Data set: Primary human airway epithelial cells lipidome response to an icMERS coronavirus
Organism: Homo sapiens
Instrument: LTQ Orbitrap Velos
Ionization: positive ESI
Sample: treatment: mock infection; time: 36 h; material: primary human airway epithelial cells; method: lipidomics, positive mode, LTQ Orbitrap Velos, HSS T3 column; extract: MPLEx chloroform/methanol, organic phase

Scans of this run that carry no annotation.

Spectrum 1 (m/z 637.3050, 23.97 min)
[mass=147.1169, height=1.3 | mass=239.0466, height=1.3 | mass=295.1093, height=1.0 | mass=337.0237, height=6.0 | mass=393.0863, height=15.1 | mass=469.1171, height=4.4 | mass=525.1799, height=38.2 | mass=581.2416, height=100.0 | mass=637.3043, height=13.9]

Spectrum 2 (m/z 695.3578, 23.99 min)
[mass=331.3199, height=11.5 | mass=369.2705, height=16.4 | mass=487.4958, height=11.1 | mass=509.5959, height=11.9 | mass=571.5794, height=16.7 | mass=575.8191, height=30.5 | mass=580.4598, height=24.2 | mass=581.2491, height=11.1 | mass=583.4064, height=13.5 | mass=591.5252, height=19.6 | mass=593.5579, height=15.0 | mass=594.6301, height=16.2 | mass=595.5268, height=18.1 | mass=597.2684, height=24.5 | mass=607.5545, height=12.3 | mass=621.4954, height=21.1 | mass=635.5425, height=23.3 | mass=637.3924, height=24.1 | mass=638.6320, height=11.0 | mass=639.4850, height=45.0 | mass=641.5265, height=20.3 | mass=642.3895, height=11.8 | mass=648.5276, height=16.5 | mass=651.6758, height=16.7 | mass=676.6688, height=17.0 | mass=677.6418, height=100.0 | mass=678.6209, height=19.7 | mass=686.9596, height=13.3]

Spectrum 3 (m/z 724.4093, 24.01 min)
[mass=242.2897, height=19.8 | mass=538.4340, height=9.9 | mass=611.4663, height=12.2 | mass=625.6383, height=73.8 | mass=626.7007, height=33.1 | mass=630.7638, height=10.2 | mass=637.3979, height=83.5 | mass=638.4982, height=42.8 | mass=639.4238, height=32.1 | mass=661.4358, height=9.6 | mass=663.4633, height=11.1 | mass=664.6780, height=10.2 | mass=665.6156, height=18.5 | mass=666.4667, height=11.5 | mass=674.8422, height=20.9 | mass=675.5596, height=30.6 | mass=680.9484, height=15.5 | mass=681.6240, height=19.3 | mass=688.5280, height=11.1 | mass=689.7008, height=18.9 | mass=690.5114, height=21.9 | mass=692.4412, height=10.5 | mass=694.4531, height=21.1 | mass=705.6021, height=14.4 | mass=706.6128, height=100.0 | mass=707.5343, height=68.1 | mass=715.4451, height=20.4 | mass=716.3479, height=17.4]

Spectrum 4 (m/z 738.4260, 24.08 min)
[mass=307.3178, height=10.3 | mass=429.3679, height=2.8 | mass=454.3044, height=3.3 | mass=511.1993, height=2.7 | mass=588.1291, height=2.7 | mass=632.6220, height=3.7 | mass=637.4185, height=51.7 | mass=638.5066, height=27.5 | mass=639.3839, height=100.0 | mass=644.6982, height=5.4 | mass=646.2612, height=3.7 | mass=657.3915, height=4.4 | mass=659.4009, height=16.4 | mass=677.4188, height=6.2 | mass=678.9053, height=2.8 | mass=680.4779, height=10.5 | mass=681.3160, height=7.1 | mass=682.3120, height=3.2 | mass=684.6307, height=2.8 | mass=696.5326, height=4.1 | mass=697.4016, height=3.2 | mass=703.5386, height=5.2 | mass=704.6923, height=2.7 | mass=708.6354, height=3.9 | mass=714.0151, height=5.7 | mass=719.9113, height=10.2 | mass=720.5693, height=21.8 | mass=721.5691, height=42.2]

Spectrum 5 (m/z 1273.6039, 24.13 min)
[mass=469.1313, height=1.7 | mass=525.2042, height=14.6 | mass=581.3011, height=36.3 | mass=637.3541, height=100.0 | mass=638.2481, height=2.5 | mass=1257.0793, height=1.8]

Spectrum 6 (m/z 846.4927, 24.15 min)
[mass=210.2467, height=18.7 | mass=210.8701, height=4.5 | mass=226.2140, height=1.7 | mass=253.2865, height=2.5 | mass=283.2054, height=1.6 | mass=408.3728, height=2.4 | mass=488.4944, height=1.4 | mass=506.3887, height=2.5 | mass=563.3903, height=1.4 | mass=564.4115, height=1.4 | mass=578.3705, height=1.6 | mass=644.5759, height=1.3 | mass=659.6798, height=8.8 | mass=660.5632, height=2.7 | mass=661.7162, height=100.0 | mass=670.8163, height=1.8 | mass=682.5591, height=1.5 | mass=687.8099, height=1.9 | mass=741.6180, height=2.9 | mass=761.5511, height=1.9 | mass=784.6798, height=2.0 | mass=786.4041, height=1.6 | mass=787.9655, height=1.3 | mass=802.6538, height=3.9 | mass=811.5684, height=2.0 | mass=819.3523, height=1.7 | mass=828.6798, height=6.3 | mass=829.7051, height=13.7]

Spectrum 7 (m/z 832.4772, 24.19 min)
[mass=195.0682, height=42.5 | mass=196.1743, height=100.0 | mass=221.1921, height=8.7 | mass=281.1833, height=14.8 | mass=339.0346, height=8.1 | mass=341.1786, height=12.7 | mass=355.0950, height=86.9 | mass=415.0900, height=7.7 | mass=503.2634, height=12.9 | mass=513.8861, height=7.7 | mass=606.6653, height=7.3 | mass=618.5566, height=7.8 | mass=623.5621, height=9.8 | mass=633.7932, height=9.3 | mass=647.7399, height=26.7 | mass=659.4635, height=61.5 | mass=688.5039, height=10.8 | mass=702.2725, height=12.6 | mass=723.7147, height=8.0 | mass=745.6660, height=44.9 | mass=769.5743, height=7.7 | mass=772.4719, height=9.0 | mass=796.6190, height=7.5 | mass=804.6382, height=8.4 | mass=805.6661, height=8.0 | mass=814.6355, height=76.1 | mass=815.8428, height=20.4 | mass=823.9364, height=17.0]

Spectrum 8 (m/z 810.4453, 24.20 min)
[mass=174.0891, height=5.7 | mass=183.9933, height=22.6 | mass=208.0695, height=16.5 | mass=291.1469, height=10.0 | mass=441.1487, height=6.1 | mass=465.0898, height=5.7 | mass=508.5430, height=5.9 | mass=603.6947, height=15.4 | mass=625.5827, height=18.0 | mass=638.4277, height=6.0 | mass=641.5988, height=5.6 | mass=651.7659, height=6.2 | mass=660.4224, height=24.1 | mass=661.4307, height=7.1 | mass=671.0870, height=5.3 | mass=672.9124, height=5.7 | mass=675.4617, height=7.0 | mass=678.3860, height=6.5 | mass=712.5548, height=9.9 | mass=723.6337, height=26.1 | mass=725.9226, height=5.4 | mass=734.3096, height=7.1 | mass=735.2695, height=6.0 | mass=750.4410, height=20.2 | mass=751.5924, height=13.1 | mass=775.1113, height=5.6 | mass=792.5911, height=27.8 | mass=793.6156, height=100.0]

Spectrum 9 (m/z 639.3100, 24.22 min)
[mass=337.0234, height=2.4 | mass=338.0271, height=2.8 | mass=339.0285, height=2.3 | mass=393.0864, height=4.1 | mass=394.0894, height=7.0 | mass=395.0916, height=6.5 | mass=470.1179, height=2.1 | mass=471.1223, height=2.8 | mass=525.1780, height=1.8 | mass=526.1836, height=14.1 | mass=527.1858, height=30.2 | mass=581.2473, height=1.1 | mass=582.2459, height=21.4 | mass=583.2488, height=100.0 | mass=639.3115, height=15.6]

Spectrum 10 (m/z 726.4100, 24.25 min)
[mass=364.3849, height=16.8 | mass=390.4221, height=8.2 | mass=581.5132, height=8.4 | mass=610.6238, height=12.3 | mass=611.4092, height=10.1 | mass=627.7406, height=24.8 | mass=628.5653, height=9.6 | mass=637.4095, height=100.0 | mass=638.5325, height=22.9 | mass=639.4974, height=13.6 | mass=649.5498, height=6.8 | mass=659.4594, height=12.0 | mass=660.4435, height=5.4 | mass=665.7839, height=7.5 | mass=666.6772, height=28.2 | mass=667.5958, height=21.1 | mass=676.7137, height=10.4 | mass=677.6079, height=30.5 | mass=679.8059, height=5.3 | mass=692.6146, height=35.9 | mass=694.4438, height=17.0 | mass=699.4172, height=45.9 | mass=704.4554, height=8.2 | mass=707.4293, height=13.2 | mass=708.6011, height=22.2 | mass=709.6257, height=15.0 | mass=712.1005, height=6.4 | mass=717.8757, height=7.2]

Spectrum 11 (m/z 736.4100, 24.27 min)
[mass=184.0775, height=1.6 | mass=551.5392, height=1.4 | mass=621.4133, height=3.9 | mass=637.3379, height=100.0 | mass=638.2212, height=5.1 | mass=646.3976, height=1.3 | mass=679.3326, height=1.0 | mass=718.7950, height=2.1 | mass=719.6284, height=1.5 | mass=734.4095, height=1.2]

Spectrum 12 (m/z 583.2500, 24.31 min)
[mass=91.0543, height=1.2 | mass=147.1168, height=11.9 | mass=148.1201, height=7.2 | mass=163.0155, height=1.3 | mass=175.0153, height=1.2 | mass=189.1637, height=2.2 | mass=190.1668, height=1.9 | mass=227.0464, height=1.5 | mass=239.0466, height=10.4 | mass=240.0501, height=7.2 | mass=283.1089, height=1.4 | mass=295.1091, height=3.3 | mass=296.1128, height=4.6 | mass=337.0237, height=47.3 | mass=338.0271, height=33.9 | mass=339.0285, height=10.9 | mass=352.1761, height=1.3 | mass=393.0864, height=42.9 | mass=394.0895, height=57.6 | mass=395.0915, height=17.6 | mass=414.0585, height=1.7 | mass=469.1173, height=9.4 | mass=470.1206, height=27.4 | mass=471.1228, height=9.8 | mass=525.1801, height=15.6 | mass=526.1833, height=100.0 | mass=527.1859, height=45.1 | mass=583.2487, height=51.6]

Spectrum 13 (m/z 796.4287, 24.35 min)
[mass=269.2861, height=10.2 | mass=283.2264, height=15.1 | mass=399.4261, height=23.2 | mass=468.4372, height=10.8 | mass=481.4030, height=30.9 | mass=505.4763, height=9.1 | mass=542.6881, height=16.6 | mass=560.3063, height=11.7 | mass=589.0624, height=11.1 | mass=599.5889, height=27.5 | mass=637.4423, height=11.2 | mass=655.6265, height=15.7 | mass=656.8291, height=26.0 | mass=659.4594, height=80.1 | mass=660.4617, height=79.7 | mass=661.3978, height=13.4 | mass=675.3759, height=14.0 | mass=676.3950, height=57.8 | mass=692.6541, height=16.9 | mass=701.7095, height=9.6 | mass=735.8407, height=20.2 | mass=736.5181, height=100.0 | mass=737.3065, height=14.9 | mass=760.5870, height=11.4 | mass=767.4073, height=9.5 | mass=778.5713, height=68.8 | mass=779.5807, height=34.1 | mass=788.2446, height=15.8]

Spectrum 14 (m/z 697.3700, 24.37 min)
[mass=102.1279, height=19.6 | mass=115.9692, height=4.9 | mass=119.9720, height=4.9 | mass=169.8402, height=5.0 | mass=198.0637, height=5.2 | mass=300.8784, height=5.2 | mass=393.0879, height=6.7 | mass=396.0341, height=5.2 | mass=449.1545, height=6.0 | mass=476.3053, height=5.2 | mass=483.7108, height=5.9 | mass=486.8953, height=4.9 | mass=501.2465, height=4.7 | mass=509.1006, height=5.4 | mass=525.1749, height=33.3 | mass=559.6990, height=6.2 | mass=581.2408, height=100.0 | mass=582.2454, height=8.3 | mass=637.2963, height=28.0 | mass=638.3110, height=9.2 | mass=642.2291, height=6.0 | mass=659.2848, height=27.8 | mass=660.2834, height=8.9]

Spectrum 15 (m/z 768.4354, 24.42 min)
[mass=421.3021, height=6.2 | mass=442.4091, height=6.0 | mass=465.2852, height=9.1 | mass=515.2986, height=11.0 | mass=535.5095, height=6.8 | mass=589.2669, height=6.5 | mass=594.6418, height=17.8 | mass=595.6075, height=44.4 | mass=611.1910, height=8.4 | mass=617.8741, height=7.3 | mass=627.6669, height=36.1 | mass=637.3439, height=9.4 | mass=647.5864, height=6.3 | mass=656.8916, height=8.0 | mass=659.4017, height=32.1 | mass=660.4491, height=23.7 | mass=670.5236, height=13.9 | mass=677.4694, height=6.4 | mass=683.5547, height=8.9 | mass=690.5848, height=8.3 | mass=692.5142, height=11.3 | mass=707.5201, height=6.8 | mass=709.6481, height=32.1 | mass=710.7632, height=17.6 | mass=725.6830, height=16.1 | mass=733.6302, height=6.7 | mass=750.4866, height=100.0 | mass=751.6121, height=40.2]

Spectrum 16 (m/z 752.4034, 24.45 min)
[mass=283.1161, height=14.3 | mass=363.4166, height=13.2 | mass=381.4113, height=16.8 | mass=390.3355, height=69.1 | mass=538.4117, height=13.2 | mass=567.5718, height=35.0 | mass=569.7033, height=31.6 | mass=595.5729, height=24.9 | mass=611.4692, height=20.5 | mass=637.4080, height=53.1 | mass=638.3990, height=13.9 | mass=639.4423, height=22.4 | mass=653.3599, height=44.8 | mass=654.6217, height=33.1 | mass=659.3750, height=12.9 | mass=665.4937, height=15.2 | mass=676.4397, height=15.0 | mass=692.5687, height=21.5 | mass=693.4373, height=60.7 | mass=694.5292, height=18.3 | mass=696.4526, height=22.1 | mass=708.0728, height=14.7 | mass=709.5165, height=18.2 | mass=710.2516, height=13.1 | mass=715.1909, height=13.8 | mass=734.0112, height=17.3 | mass=734.8237, height=100.0 | mass=735.6564, height=60.0]

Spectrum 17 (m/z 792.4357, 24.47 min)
[mass=415.2933, height=4.8 | mass=546.4845, height=5.2 | mass=562.4076, height=4.4 | mass=564.6039, height=5.3 | mass=587.1846, height=5.2 | mass=594.5940, height=10.7 | mass=605.7567, height=15.1 | mass=606.6946, height=28.4 | mass=607.7648, height=100.0 | mass=648.3973, height=5.0 | mass=656.7567, height=11.5 | mass=659.4740, height=32.8 | mass=660.5858, height=4.4 | mass=687.4912, height=4.6 | mass=705.6188, height=4.3 | mass=707.6061, height=7.4 | mass=727.0441, height=5.9 | mass=729.4945, height=7.4 | mass=732.4353, height=11.5 | mass=734.5031, height=9.3 | mass=735.2075, height=6.0 | mass=745.1958, height=5.5 | mass=748.3196, height=7.1 | mass=756.5854, height=7.7 | mass=757.5759, height=8.2 | mass=762.5568, height=6.3 | mass=774.6176, height=65.3 | mass=775.9099, height=14.6]

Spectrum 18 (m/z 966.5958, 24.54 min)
[mass=310.2668, height=10.8 | mass=315.1432, height=17.1 | mass=637.6082, height=14.5 | mass=648.1497, height=11.5 | mass=666.7485, height=13.9 | mass=698.2740, height=12.3 | mass=707.7164, height=15.6 | mass=737.4974, height=12.4 | mass=751.2920, height=10.7 | mass=836.8596, height=13.9 | mass=850.6200, height=19.7 | mass=863.8121, height=21.8 | mass=879.7299, height=27.2 | mass=880.9749, height=25.6 | mass=881.6771, height=100.0 | mass=882.7930, height=23.9 | mass=905.7443, height=11.2 | mass=906.7432, height=41.6 | mass=908.4697, height=11.7 | mass=928.5688, height=19.5 | mass=930.4285, height=11.9 | mass=931.0320, height=23.4 | mass=931.9215, height=15.6 | mass=936.8895, height=13.7 | mass=948.0038, height=23.3 | mass=948.8213, height=33.9 | mass=949.6809, height=33.9 | mass=950.3148, height=15.0]

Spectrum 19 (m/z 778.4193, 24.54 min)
[mass=104.1076, height=3.4 | mass=106.8883, height=3.8 | mass=141.9545, height=9.8 | mass=142.1224, height=100.0 | mass=142.9476, height=18.9 | mass=184.0731, height=4.9 | mass=185.2127, height=2.8 | mass=371.1767, height=3.9 | mass=389.3463, height=3.1 | mass=452.3188, height=2.7 | mass=503.7530, height=2.9 | mass=513.1946, height=3.4 | mass=597.4992, height=3.1 | mass=602.2363, height=3.2 | mass=619.8414, height=3.1 | mass=659.2859, height=51.8 | mass=736.4939, height=2.8]

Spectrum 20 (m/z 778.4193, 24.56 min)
[mass=406.6975, height=6.2 | mass=466.1753, height=7.1 | mass=504.4216, height=5.3 | mass=547.4407, height=8.1 | mass=593.5773, height=17.8 | mass=617.4835, height=5.2 | mass=620.2195, height=4.9 | mass=637.3622, height=7.1 | mass=638.5139, height=10.0 | mass=648.5314, height=6.3 | mass=659.4351, height=100.0 | mass=660.5359, height=7.4 | mass=677.5110, height=6.4 | mass=679.2197, height=6.2 | mass=680.7142, height=8.9 | mass=681.5724, height=4.6 | mass=693.4277, height=10.7 | mass=705.8589, height=5.3 | mass=715.5164, height=11.7 | mass=719.5758, height=14.8 | mass=720.3778, height=5.0 | mass=734.6616, height=9.9 | mass=735.5586, height=8.2 | mass=742.4805, height=5.1 | mass=743.5938, height=8.7 | mass=760.5648, height=36.5 | mass=761.6315, height=22.7 | mass=769.2401, height=5.0]

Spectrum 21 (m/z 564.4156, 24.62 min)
[mass=424.4390, height=1.6 | mass=462.4096, height=2.0 | mass=480.4146, height=100.0 | mass=481.3518, height=3.1 | mass=508.4141, height=42.2 | mass=509.2921, height=1.7 | mass=546.4489, height=4.4 | mass=547.4554, height=2.1]

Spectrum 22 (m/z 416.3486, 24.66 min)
[mass=123.1415, height=2.6 | mass=193.1901, height=3.0 | mass=229.2155, height=3.9 | mass=257.1826, height=4.6 | mass=272.2908, height=2.9 | mass=286.2058, height=2.8 | mass=288.3342, height=2.6 | mass=297.3571, height=17.8 | mass=310.3004, height=2.7 | mass=319.2932, height=3.5 | mass=327.2446, height=2.5 | mass=328.1383, height=4.7 | mass=331.3168, height=3.3 | mass=338.9862, height=4.4 | mass=353.2462, height=7.2 | mass=354.2856, height=3.1 | mass=356.3322, height=6.2 | mass=358.3077, height=5.2 | mass=359.1315, height=2.6 | mass=360.0990, height=3.5 | mass=370.4140, height=11.6 | mass=380.3313, height=9.4 | mass=381.3237, height=9.5 | mass=386.4286, height=2.7 | mass=388.4035, height=2.7 | mass=397.4086, height=18.7 | mass=398.3619, height=100.0 | mass=399.3605, height=53.4]

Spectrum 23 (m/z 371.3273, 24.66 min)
[mass=116.9681, height=22.4 | mass=118.9837, height=2.7 | mass=134.9787, height=1.1 | mass=159.0150, height=1.9 | mass=161.0307, height=1.4 | mass=184.8562, height=1.0 | mass=192.8973, height=2.2 | mass=195.0359, height=100.0 | mass=231.0780, height=1.1 | mass=252.9543, height=1.3 | mass=268.9500, height=7.7 | mass=310.9974, height=7.1 | mass=311.3152, height=1.1 | mass=315.1930, height=1.0 | mass=329.0077, height=5.2 | mass=353.0444, height=2.0 | mass=353.3606, height=2.7]

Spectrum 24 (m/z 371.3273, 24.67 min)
[mass=129.1676, height=4.8 | mass=147.0855, height=5.7 | mass=161.0844, height=2.9 | mass=194.9526, height=11.8 | mass=217.2066, height=4.2 | mass=231.1260, height=4.4 | mass=241.1227, height=7.3 | mass=245.1995, height=18.8 | mass=259.2256, height=14.1 | mass=269.3110, height=4.7 | mass=283.2097, height=4.4 | mass=287.1704, height=15.9 | mass=295.0614, height=4.9 | mass=297.3590, height=4.7 | mass=301.3052, height=5.5 | mass=311.0659, height=12.1 | mass=312.1913, height=2.9 | mass=313.1970, height=7.9 | mass=315.1525, height=29.4 | mass=324.3529, height=3.1 | mass=325.2685, height=11.8 | mass=327.3583, height=3.1 | mass=328.9750, height=69.0 | mass=329.9832, height=3.2 | mass=343.3091, height=7.1 | mass=353.2248, height=100.0 | mass=354.2146, height=29.3 | mass=355.0172, height=15.2]

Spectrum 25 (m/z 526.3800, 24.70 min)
[mass=104.1070, height=49.2 | mass=105.1103, height=16.1 | mass=125.0000, height=1.7 | mass=141.0691, height=1.7 | mass=142.0739, height=1.6 | mass=159.0800, height=1.1 | mass=167.9791, height=1.2 | mass=184.0731, height=100.0 | mass=185.0766, height=40.4 | mass=186.0774, height=29.1 | mass=227.0472, height=1.2 | mass=239.0466, height=11.4 | mass=240.0497, height=9.0 | mass=260.1146, height=1.3 | mass=283.1103, height=1.0 | mass=284.1133, height=2.0 | mass=337.0231, height=3.6 | mass=338.0276, height=2.1 | mass=343.3127, height=2.2 | mass=394.0876, height=1.4 | mass=413.0554, height=2.1 | mass=414.0579, height=4.4 | mass=469.1169, height=10.5 | mass=470.1204, height=55.7 | mass=483.2420, height=1.0 | mass=508.3661, height=11.3 | mass=526.3749, height=26.2]

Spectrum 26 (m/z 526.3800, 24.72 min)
[mass=184.0526, height=17.3 | mass=185.0162, height=6.5 | mass=186.0322, height=4.1 | mass=434.3427, height=1.1 | mass=469.2393, height=2.5 | mass=470.1806, height=11.2 | mass=506.4344, height=3.5 | mass=507.4553, height=20.6 | mass=508.4489, height=100.0 | mass=509.4307, height=10.4]

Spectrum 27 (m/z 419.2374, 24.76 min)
[mass=117.0275, height=28.3 | mass=121.0616, height=1.3 | mass=167.0423, height=1.6 | mass=181.0770, height=2.9 | mass=193.0886, height=17.0 | mass=195.0721, height=1.0 | mass=219.1226, height=6.0 | mass=221.0742, height=42.5 | mass=245.0804, height=1.0 | mass=297.1447, height=100.0 | mass=323.1609, height=2.2 | mass=341.1801, height=1.3 | mass=363.1714, height=1.0 | mass=401.2787, height=6.0]

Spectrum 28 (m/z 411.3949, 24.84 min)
[mass=139.9817, height=16.6 | mass=141.0881, height=3.7 | mass=217.0329, height=5.8 | mass=225.2564, height=3.9 | mass=269.2769, height=3.4 | mass=279.2521, height=3.7 | mass=291.2844, height=4.0 | mass=293.0490, height=5.6 | mass=295.1676, height=3.6 | mass=299.2662, height=8.7 | mass=307.3039, height=5.1 | mass=311.1578, height=3.4 | mass=312.2689, height=3.5 | mass=319.3850, height=4.1 | mass=327.3647, height=3.5 | mass=333.3205, height=3.8 | mass=337.3668, height=8.9 | mass=351.3640, height=16.8 | mass=352.3550, height=4.4 | mass=355.3157, height=12.2 | mass=365.3796, height=8.3 | mass=367.3629, height=6.3 | mass=369.3018, height=12.5 | mass=370.2455, height=4.2 | mass=375.3333, height=14.8 | mass=393.3333, height=100.0 | mass=394.4322, height=29.8 | mass=395.1701, height=3.4]

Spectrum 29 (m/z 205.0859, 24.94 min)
[mass=95.1017, height=8.2 | mass=104.1123, height=7.2 | mass=105.0901, height=4.4 | mass=133.1443, height=3.7 | mass=135.1300, height=50.1 | mass=145.1091, height=30.4 | mass=149.0211, height=100.0 | mass=162.1806, height=7.0 | mass=163.0989, height=61.6 | mass=164.0570, height=22.3 | mass=169.1111, height=3.6 | mass=170.1749, height=6.5 | mass=177.1837, height=11.3 | mass=177.8904, height=5.1 | mass=187.1774, height=93.2 | mass=188.2194, height=17.9 | mass=199.0858, height=4.5 | mass=203.0869, height=3.4]

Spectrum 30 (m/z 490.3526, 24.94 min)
[mass=100.1122, height=4.7 | mass=109.1016, height=6.0 | mass=123.1184, height=4.4 | mass=151.1472, height=3.6 | mass=195.1377, height=100.0 | mass=233.1510, height=5.5 | mass=251.1641, height=5.9 | mass=295.0130, height=3.8 | mass=296.2940, height=5.6 | mass=318.3151, height=33.2 | mass=322.2781, height=7.2 | mass=326.9344, height=3.6 | mass=327.2352, height=3.7 | mass=336.3255, height=24.9 | mass=347.1866, height=5.5 | mass=355.8229, height=3.6 | mass=359.1422, height=8.9 | mass=360.1448, height=15.0 | mass=377.1468, height=5.0 | mass=378.1553, height=16.3 | mass=406.3070, height=8.1 | mass=416.2067, height=18.7 | mass=416.2909, height=6.2 | mass=416.8505, height=3.6 | mass=433.2143, height=4.1 | mass=434.2169, height=31.0 | mass=445.3825, height=38.7 | mass=472.3130, height=9.3]
